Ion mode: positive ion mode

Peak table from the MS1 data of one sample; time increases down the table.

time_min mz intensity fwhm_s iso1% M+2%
0.91 264.016 6.8e1 4 - -
0.91 265.008 6.6e1 5 - -
0.91 134.042 6.6e1 14 - -
0.92 497.977 1.7e2 6 - -
0.92 856.059 1.0e2 4 41 40
0.92 265.013 7.0e1 4 - -
0.92 623.046 5.9e1 4 - -
0.93 477.000 1.8e2 4 - -
0.93 461.995 1.8e2 3 - -
0.93 988.956 1.7e2 4 41 57
0.93 501.938 1.1e2 5 - -
0.93 804.129 9.9e1 3 - -
0.93 184.071 8.5e1 7 - -
0.93 974.955 8.0e1 3 50 -
0.93 527.967 6.9e1 4 - -
0.94 346.037 1.8e2 4 - -
0.94 141.016 9.3e1 6 - -
0.94 410.061 8.1e1 6 - -
0.94 337.083 7.6e1 5 - -
0.94 899.024 6.5e1 2 - -
0.94 805.112 6.4e1 4 - -
0.95 179.046 7.5e1 5 - -
0.95 871.041 5.8e1 3 - -
0.96 118.084 1.8e2 3 - -
0.96 177.037 1.5e2 8 - -
0.96 640.061 6.3e1 6 - -
0.96 499.099 6.0e1 5 - -
0.96 399.044 6.5e1 5 - -
0.96 919.015 5.9e1 5 - -
0.96 652.216 5.7e1 7 - -
0.97 803.138 1.7e2 6 - -
0.97 555.117 1.6e2 4 - -
0.97 344.075 1.2e2 5 - -
0.97 899.038 1.2e2 3 - -
0.97 938.994 9.1e1 6 46 -
0.97 700.038 9.1e1 7 - -
0.97 665.147 8.4e1 6 - -
0.97 541.106 7.7e1 4 - -
0.97 613.144 6.4e1 5 - -
0.97 980.152 5.5e1 5 - -
0.98 462.002 2.0e2 4 - -
0.98 834.077 2.0e2 4 58 -
0.98 931.010 2.0e2 5 - -
0.98 557.101 1.9e2 5 24 -
0.98 804.121 1.8e2 4 47 -
0.98 584.112 1.7e2 6 - -
0.98 438.045 1.6e2 4 - -
0.98 833.082 1.6e2 4 - -
0.98 571.081 1.5e2 5 - -
0.98 795.133 1.5e2 3 - -
0.98 553.108 1.3e2 5 27 -
0.98 344.079 1.2e2 4 - -
0.98 182.026 1.1e2 6 - -
0.98 490.163 1.1e2 7 - -
0.98 233.995 9.5e1 7 - -
0.98 897.058 9.4e1 5 - -
0.98 504.157 9.2e1 6 - -
0.98 664.104 9.1e1 7 - -
0.98 325.068 8.8e1 4 - -
0.98 380.070 8.3e1 6 - -
0.98 917.003 8.0e1 3 - -
0.98 921.011 7.6e1 6 - -
0.98 1078.050 7.5e1 4 - -
0.98 462.170 7.4e1 7 - -
0.98 928.001 7.1e1 5 - -
0.98 656.043 6.4e1 6 51 48
0.98 128.050 6.4e1 6 - -
0.98 1374.053 6.4e1 2 - -
0.98 683.136 6.4e1 4 - -
0.98 924.004 5.5e1 4 - -
0.99 954.955 1.9e2 5 43 72
0.99 972.966 1.8e2 5 40 -
0.99 482.095 1.7e2 5 26 -
0.99 966.963 1.6e2 6 47 -
0.99 244.088 1.5e2 5 - -
0.99 505.141 1.3e2 4 - -
0.99 132.045 8.5e1 6 - -
0.99 704.030 7.8e1 5 - -
0.99 929.006 7.0e1 4 - -
0.99 702.027 6.4e1 8 - -
0.99 851.049 6.3e1 4 - -
0.99 332.128 6.2e1 7 - -
0.99 340.077 5.5e1 5 - -
0.99 934.009 5.5e1 3 - -
0.99 1388.027 5.4e1 3 - -
1.00 146.060 2.1e2 5 - -
1.00 491.964 1.5e2 7 - -
1.00 674.024 7.5e1 7 - -
1.00 684.063 6.6e1 6 - -
1.00 931.996 5.8e1 4 - -
1.00 706.007 5.7e1 4 - -
1.00 184.015 5.4e1 8 - -
1.01 700.027 9.4e1 6 - -
1.01 129.019 8.0e1 5 - -
1.01 688.002 7.0e1 5 - -
1.01 682.981 6.5e1 6 - -
1.01 497.965 9.2e1 5 - -
1.02 495.962 1.9e2 7 - -
1.02 414.012 5.7e1 6 - -
1.04 230.984 1.9e2 14 - -
